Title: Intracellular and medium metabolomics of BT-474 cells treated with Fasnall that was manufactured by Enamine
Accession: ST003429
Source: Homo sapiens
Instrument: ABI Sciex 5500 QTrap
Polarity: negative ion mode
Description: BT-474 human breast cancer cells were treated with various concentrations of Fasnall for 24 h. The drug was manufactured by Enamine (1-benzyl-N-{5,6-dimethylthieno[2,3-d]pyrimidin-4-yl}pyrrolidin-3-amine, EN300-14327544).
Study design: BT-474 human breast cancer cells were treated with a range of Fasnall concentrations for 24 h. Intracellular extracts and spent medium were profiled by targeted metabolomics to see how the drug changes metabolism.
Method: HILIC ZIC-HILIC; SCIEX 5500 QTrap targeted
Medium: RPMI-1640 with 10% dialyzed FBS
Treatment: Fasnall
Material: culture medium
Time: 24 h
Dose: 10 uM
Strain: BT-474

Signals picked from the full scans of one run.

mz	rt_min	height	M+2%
227.202	0.78	3.2e3	-
269.249	0.93	2.7e3	-
78.960	1.57	3.1e2	-
255.230	1.58	1.2e5	-
253.217	1.62	1.5e4	-
78.960	1.65	3.1e2	-
227.202	1.69	6.5e3	-
93.035	1.75	2.3e6	-
195.045	1.75	1.5e6	-
269.249	1.75	1.1e4	-
78.960	1.82	3.1e2	-
78.960	2.29	2.3e2	-
195.045	2.42	1.1e5	-
93.035	2.44	1.7e5	-
88.052	2.65	1.7e5	-
73.030	2.73	8.7e4	-
93.035	3.08	1.2e3	-
71.014	3.28	1.3e6	-
87.009	3.28	8.7e5	-
73.030	3.28	1.6e5	-
88.052	3.28	4.6e4	-
147.045	3.40	8.7e2	-
78.960	3.55	2.3e2	-
147.045	3.81	1.0e6	-
44.998	3.83	9.5e5	-
78.960	3.90	5.6e2	-
87.009	4.21	8.1e2	-
78.960	4.27	5.6e2	-
78.960	4.42	3.1e2	-
78.960	4.55	1.8e2	-
408.011	4.71	4.7e2	-
78.960	4.71	4.3e2	-
78.960	4.86	9.2e2	-
408.011	4.88	1.6e2	-
120.012	5.04	2.7e4	-
78.960	5.31	4.9e2	-
78.960	5.40	4.0e2	-
78.960	5.66	5.0e2	-
79.957	5.79	1.0e3	-
79.957	5.86	1.0e3	-
78.960	5.94	8.2e2	-
78.960	6.02	5.1e2	-
88.040	6.05	1.5e4	-
78.960	6.10	8.2e2	-
78.960	6.26	1.1e3	-
88.040	6.36	4.0e5	-
102.056	6.40	7.7e6	-
128.035	6.40	2.7e6	-
78.960	6.40	6.1e2	-
78.960	6.43	2.0e2	-
79.957	6.47	1.1e6	-
78.960	6.58	5.0e2	-
115.004	6.60	1.2e6	-
88.040	6.62	3.9e6	-
88.040	6.67	4.1e6	-
71.014	6.67	1.2e5	-
115.004	6.70	4.9e5	-
87.009	6.72	4.9e3	-
115.004	6.78	1.1e5	-
73.033	6.90	5.6e4	-
99.009	6.90	6.7e3	-
78.960	7.10	5.9e2	-
79.957	7.22	1.4e3	-
74.007	7.23	1.0e6	-
120.012	7.25	3.4e6	-
78.960	7.45	1.1e3	-
115.004	7.48	4.2e5	-
71.014	7.48	1.6e5	-
78.960	7.67	8.6e2	-
78.960	7.88	7.7e2	-
111.009	8.26	4.0e4	-
173.009	8.36	3.7e3	-
71.014	8.40	5.3e4	-
173.009	8.80	4.9e3	-
111.009	8.84	5.9e4	-
131.083	12.87	4.4e6	-
156.078	12.90	2.9e5	-
